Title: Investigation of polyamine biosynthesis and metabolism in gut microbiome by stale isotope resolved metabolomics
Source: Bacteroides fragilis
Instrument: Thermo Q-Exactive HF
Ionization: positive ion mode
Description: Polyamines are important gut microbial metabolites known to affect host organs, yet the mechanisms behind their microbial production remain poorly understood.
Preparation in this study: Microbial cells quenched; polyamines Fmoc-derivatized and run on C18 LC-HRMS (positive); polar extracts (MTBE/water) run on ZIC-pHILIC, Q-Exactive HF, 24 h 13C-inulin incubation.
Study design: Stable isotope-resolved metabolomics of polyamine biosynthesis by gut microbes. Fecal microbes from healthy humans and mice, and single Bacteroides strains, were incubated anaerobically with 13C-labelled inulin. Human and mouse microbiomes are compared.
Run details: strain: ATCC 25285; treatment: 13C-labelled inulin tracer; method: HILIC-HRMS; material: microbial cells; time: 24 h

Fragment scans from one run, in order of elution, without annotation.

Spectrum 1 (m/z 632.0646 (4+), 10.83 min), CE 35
760.894 100
761.393 81
675.858 67
268.129 51
627.335 48
730.386 45
539.949 40
540.285 35
1253.652 32
908.408 30
761.896 30
752.321 28
627.834 27
704.370 27

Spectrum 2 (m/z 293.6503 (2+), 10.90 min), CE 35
160.060 100
132.066 93
204.033 51
86.061 29
427.240 18
197.103 14
114.055 10
70.066 8
84.081 7
455.237 6
276.144 6
304.873 6
188.102 6
110.072 6

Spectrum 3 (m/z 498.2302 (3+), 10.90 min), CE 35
628.304 100
129.102 91
110.072 61
926.470 58
186.124 47
711.323 33
629.306 31
618.792 26
927.473 26
129.066 24
318.129 21
294.156 19
171.077 18
203.164 16

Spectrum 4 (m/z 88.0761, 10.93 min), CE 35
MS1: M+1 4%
88.076 100
70.066 4
72.045 2
70.103 1

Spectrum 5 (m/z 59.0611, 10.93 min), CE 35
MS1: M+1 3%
59.061 100

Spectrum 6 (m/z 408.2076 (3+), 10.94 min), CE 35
408.208 100
156.077 25
127.087 25
476.714 24
288.166 21
185.092 20
110.072 20
232.140 19
155.081 18
129.102 17
175.119 16
246.156 15
313.139 14
86.061 13

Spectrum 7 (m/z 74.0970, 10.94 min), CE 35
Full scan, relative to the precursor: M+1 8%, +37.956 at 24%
74.097 100
56.050 12
70.906 3
68.056 3
51.320 3
65.449 3
61.197 2
54.004 2
61.615 2
65.419 2
51.247 2
53.396 2

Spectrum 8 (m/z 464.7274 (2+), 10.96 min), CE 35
371.695 100
86.061 50
457.288 38
159.076 38
372.197 33
141.066 32
129.102 20
329.193 19
187.071 17
742.384 17
143.081 15
171.076 13
629.336 13
70.066 12

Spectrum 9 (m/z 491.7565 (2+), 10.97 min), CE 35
84.081 100
491.757 49
129.102 49
70.066 31
854.405 16
483.245 11
668.346 10
175.119 10
855.411 10
226.118 10
329.193 9
127.087 9
169.097 8
85.085 7

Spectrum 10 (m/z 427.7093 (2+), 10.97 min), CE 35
248.113 100
70.066 49
410.165 42
427.709 33
136.062 29
230.103 21
84.081 19
129.102 17
304.872 15
182.081 15
86.061 13
202.876 12
116.071 10
127.087 9

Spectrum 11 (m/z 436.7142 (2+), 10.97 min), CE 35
70.066 100
436.714 80
84.081 30
129.102 28
501.205 26
350.690 24
629.263 21
244.165 19
372.224 18
329.158 16
127.087 14
203.047 14
304.871 13
301.187 12

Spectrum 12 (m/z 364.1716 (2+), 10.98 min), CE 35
70.066 100
499.225 34
84.081 27
129.102 22
229.118 17
298.644 15
152.057 14
86.061 12
70.029 11
175.119 11
329.157 11
72.081 10
112.087 9
110.072 8

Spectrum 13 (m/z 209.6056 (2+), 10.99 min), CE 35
164.071 100
232.140 73
203.296 54
84.045 52
70.066 48
70.029 45
304.865 44
175.119 43
181.097 40
303.177 40
192.087 35
343.173 30
115.087 29
268.140 28

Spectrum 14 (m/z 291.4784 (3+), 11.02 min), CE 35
129.102 100
70.066 85
84.081 73
175.119 46
116.071 45
147.113 44
204.449 42
304.867 28
127.086 25
130.086 25
244.165 23
130.050 22
86.060 19
329.192 19

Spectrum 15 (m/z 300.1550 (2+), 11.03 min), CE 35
70.066 100
129.102 33
84.081 26
304.875 15
180.102 14
226.155 10
203.610 9
112.087 8
203.600 8
175.119 7
300.155 7
329.193 6
114.103 6
84.045 6

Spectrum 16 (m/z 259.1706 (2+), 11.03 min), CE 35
84.081 100
129.102 32
130.086 18
241.118 17
147.113 15
70.066 13
223.108 10
129.019 9
250.657 8
121.065 8
215.139 7
84.045 7
86.097 7
69.034 6

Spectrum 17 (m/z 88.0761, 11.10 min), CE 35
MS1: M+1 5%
88.076 100
70.066 4
72.045 2
64.891 1
64.888 1

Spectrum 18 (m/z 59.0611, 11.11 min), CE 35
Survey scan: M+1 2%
59.061 100
58.066 1

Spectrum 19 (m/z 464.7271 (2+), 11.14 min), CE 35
371.695 100
86.061 57
457.288 49
372.197 45
159.076 42
141.066 37
329.193 24
129.102 24
187.071 21
143.082 20
171.077 17
742.384 16
102.055 14
70.066 14

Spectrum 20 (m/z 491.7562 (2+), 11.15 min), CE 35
84.081 100
491.757 50
129.102 37
70.066 19
854.411 16
483.244 11
668.347 11
226.119 9
115.087 8
312.166 8
483.745 8
329.192 7
255.145 6
797.388 6

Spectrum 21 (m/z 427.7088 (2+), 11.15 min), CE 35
70.066 100
427.710 70
248.113 38
129.102 37
483.194 33
84.081 31
244.166 25
86.061 21
611.254 20
329.193 17
225.087 17
410.166 15
136.062 14
155.045 13

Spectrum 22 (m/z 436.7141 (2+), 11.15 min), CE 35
70.066 100
436.714 84
84.081 39
501.205 34
372.224 31
129.102 28
350.690 25
244.165 24
329.157 23
629.262 18
147.113 17
301.187 15
312.131 13
226.155 13

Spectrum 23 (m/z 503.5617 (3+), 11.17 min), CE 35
110.072 100
942.461 80
129.102 59
644.297 41
943.466 35
719.320 33
171.077 29
626.288 27
626.791 27
299.061 24
143.081 23
129.066 22
318.130 21
187.072 21

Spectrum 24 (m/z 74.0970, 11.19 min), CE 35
74.097 100
56.050 10
70.695 3
60.270 3
54.121 3
50.462 2
70.675 2
60.428 2
60.200 2
60.434 2
65.149 2
55.321 2
60.431 2
50.427 2

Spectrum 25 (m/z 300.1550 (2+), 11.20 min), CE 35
70.066 100
129.102 43
84.081 21
226.155 17
329.193 15
304.876 13
84.045 11
502.249 10
300.154 8
204.593 7
355.197 6
175.119 6
112.087 6
102.055 6

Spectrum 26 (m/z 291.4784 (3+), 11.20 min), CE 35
70.066 100
116.071 67
129.102 57
84.081 42
130.086 33
408.205 24
127.087 24
112.087 24
88.040 23
139.039 22
444.182 22
159.076 22
158.093 22
147.112 21

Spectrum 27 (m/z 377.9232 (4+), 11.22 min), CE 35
110.071 100
129.103 98
159.076 55
204.010 53
644.298 43
146.027 42
141.066 38
329.193 34
187.071 33
185.081 33
942.463 30
304.861 29
175.119 27
185.055 25

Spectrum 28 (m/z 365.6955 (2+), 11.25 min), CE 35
129.102 100
329.193 78
84.081 53
175.119 36
70.066 32
356.690 32
272.172 19
84.045 15
330.196 13
102.055 13
193.133 12
127.087 11
60.045 11
282.145 11

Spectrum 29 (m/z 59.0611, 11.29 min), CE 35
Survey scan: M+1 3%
59.061 100
59.035 1
59.087 1

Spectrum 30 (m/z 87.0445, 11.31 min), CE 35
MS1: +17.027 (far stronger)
87.045 100
70.066 86
69.034 62
63.001 10
56.029 9

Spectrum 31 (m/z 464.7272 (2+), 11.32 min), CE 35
371.695 100
86.061 60
457.288 42
159.076 41
372.197 41
141.066 40
129.102 23
329.193 21
187.071 21
143.082 19
102.055 19
629.336 17
70.066 16
84.081 16

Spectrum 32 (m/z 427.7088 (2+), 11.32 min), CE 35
70.066 100
427.709 95
483.194 44
129.102 32
84.081 31
244.165 28
611.253 24
372.224 18
225.087 17
329.193 16
311.146 16
155.045 12
248.113 12
411.210 12

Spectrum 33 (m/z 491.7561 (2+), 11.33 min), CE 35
84.081 100
491.757 54
129.102 36
70.066 23
854.411 17
668.345 11
226.119 8
115.087 8
483.242 8
855.413 7
255.145 7
312.166 6
483.745 6
127.087 6

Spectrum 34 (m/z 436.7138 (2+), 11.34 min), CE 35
70.066 100
436.715 49
84.081 48
129.102 43
350.690 23
149.024 23
86.061 22
501.205 21
244.166 19
301.187 16
372.224 15
102.055 14
329.157 13
115.087 13

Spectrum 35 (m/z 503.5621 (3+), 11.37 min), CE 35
110.072 100
942.463 72
129.102 61
719.319 50
644.300 43
129.066 40
943.465 39
171.077 35
393.152 28
626.290 27
186.124 24
344.977 22
282.119 21
195.088 21

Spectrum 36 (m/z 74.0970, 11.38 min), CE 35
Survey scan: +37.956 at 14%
74.097 100
56.050 10
60.577 3
65.372 3
54.199 3
58.441 2
60.377 2
54.021 2
60.621 2
65.752 2
60.691 2
60.623 2

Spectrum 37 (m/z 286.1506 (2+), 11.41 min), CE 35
286.151 100
227.102 58
181.097 29
209.092 27
269.124 15
208.108 10
226.118 8
251.114 5
70.066 4
84.081 3
228.106 3
199.108 3
139.050 3
268.140 2

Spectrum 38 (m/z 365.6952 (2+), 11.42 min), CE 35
129.102 100
329.193 86
356.690 55
84.081 41
175.119 33
357.191 24
70.066 23
84.045 21
301.174 14
272.171 14
330.196 13
216.134 12
255.145 12
127.087 12

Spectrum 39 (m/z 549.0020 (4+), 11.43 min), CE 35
628.305 100
171.077 38
679.975 32
186.124 31
155.082 30
629.306 29
299.171 25
623.283 23
318.129 19
680.307 17
1292.514 17
2158.896 15
426.816 15
464.739 14

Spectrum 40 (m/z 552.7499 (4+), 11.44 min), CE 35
644.301 100
685.639 92
171.076 61
155.082 52
685.304 45
186.124 38
204.296 38
628.616 36
645.303 34
628.950 29
318.130 26
304.861 25
396.224 23
355.070 21

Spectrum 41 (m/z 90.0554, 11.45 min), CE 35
72.045 100
72.082 80
77.106 11

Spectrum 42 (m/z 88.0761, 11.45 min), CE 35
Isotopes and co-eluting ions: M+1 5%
88.076 100
70.066 4
72.045 2
77.087 1

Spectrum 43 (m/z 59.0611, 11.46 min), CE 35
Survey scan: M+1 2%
59.061 100

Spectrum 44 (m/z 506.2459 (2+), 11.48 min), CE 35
129.102 100
644.300 57
186.124 44
506.247 31
84.081 30
70.066 28
645.301 21
86.061 16
318.130 12
327.178 11
84.045 10
171.077 10
304.873 9
155.082 8

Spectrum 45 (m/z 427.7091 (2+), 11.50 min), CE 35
70.066 100
427.709 97
483.194 56
84.081 40
129.102 28
372.224 27
611.253 26
244.166 26
155.045 15
311.146 14
411.210 14
147.113 14
386.177 13
484.196 13

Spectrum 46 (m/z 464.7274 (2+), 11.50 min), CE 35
371.696 100
159.076 62
86.061 58
110.071 49
457.288 39
129.102 37
70.066 37
372.196 35
202.486 30
141.066 27
304.865 26
187.071 26
143.082 25
102.055 21

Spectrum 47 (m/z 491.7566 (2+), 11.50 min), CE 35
84.081 100
491.756 79
129.102 61
70.066 35
104.071 21
217.082 20
148.061 20
102.055 17
175.119 15
187.071 14
241.082 14
668.349 14
115.087 13
84.045 13

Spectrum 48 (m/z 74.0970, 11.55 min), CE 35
74.097 100
56.050 8
70.770 4
70.773 3
62.810 3
70.902 3
68.038 3
50.614 3
65.395 3
65.246 3
62.857 3
56.187 3
65.434 3
62.907 2

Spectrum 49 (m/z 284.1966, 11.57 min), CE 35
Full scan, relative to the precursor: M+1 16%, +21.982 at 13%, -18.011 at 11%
146.027 100
84.081 86
195.149 62
238.020 46
70.066 45
100.022 41
239.139 38
133.059 37
256.026 30
76.941 30
62.912 30
129.102 29
98.985 29
156.078 29

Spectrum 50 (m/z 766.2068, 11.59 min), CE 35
572.817 100
561.288 94
573.316 86
739.523 81
748.098 80
689.383 69
523.280 59
622.348 58
470.188 53
517.226 45
747.911 44
622.849 44
746.189 43
520.603 37

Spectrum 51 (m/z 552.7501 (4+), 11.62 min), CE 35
644.299 100
685.308 65
155.082 45
171.076 35
186.124 31
645.304 27
829.414 24
628.950 23
628.617 19
299.170 18
629.287 16
685.640 15
685.974 14
318.130 14

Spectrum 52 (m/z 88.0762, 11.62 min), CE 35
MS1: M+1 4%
88.076 100
70.066 5
72.045 1
56.051 1
75.971 1

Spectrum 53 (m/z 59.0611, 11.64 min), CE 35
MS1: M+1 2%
59.061 100
59.087 1
58.066 1

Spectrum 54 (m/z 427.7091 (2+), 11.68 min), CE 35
427.709 100
70.066 97
483.194 51
129.102 27
84.081 27
372.224 25
244.166 22
611.254 22
411.210 17
147.113 14
484.198 13
155.045 13
386.177 13
311.146 11

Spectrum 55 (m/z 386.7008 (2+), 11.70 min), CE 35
129.102 100
70.066 57
155.045 54
84.081 52
175.119 46
204.029 43
329.194 42
304.880 39
215.114 37
329.157 35
84.045 34
368.690 34
195.077 32
156.076 31

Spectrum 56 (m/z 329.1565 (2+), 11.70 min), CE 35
329.157 100
195.076 43
270.108 26
153.066 24
70.066 17
129.018 15
312.130 14
175.119 13
84.081 11
237.098 9
195.087 9
129.102 9
269.124 8
157.013 7

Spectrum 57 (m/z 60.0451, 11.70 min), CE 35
59.061 100
60.045 8
60.056 6
60.065 3
60.058 2
60.082 2

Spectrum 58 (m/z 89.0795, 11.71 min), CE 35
72.045 100
89.080 92
70.066 33
72.081 21
61.011 6

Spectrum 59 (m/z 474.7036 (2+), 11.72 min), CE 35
175.119 100
159.076 96
70.066 84
141.066 60
187.071 60
84.045 46
102.055 46
347.167 44
661.292 35
129.103 34
158.093 26
110.072 23
74.061 23
127.087 22

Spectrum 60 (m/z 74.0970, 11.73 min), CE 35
74.097 100
56.050 8
57.034 5
67.961 3
65.321 3
67.940 2
70.722 2
67.997 2
63.216 2
65.301 2
62.831 2
61.850 2
65.224 2
53.493 2
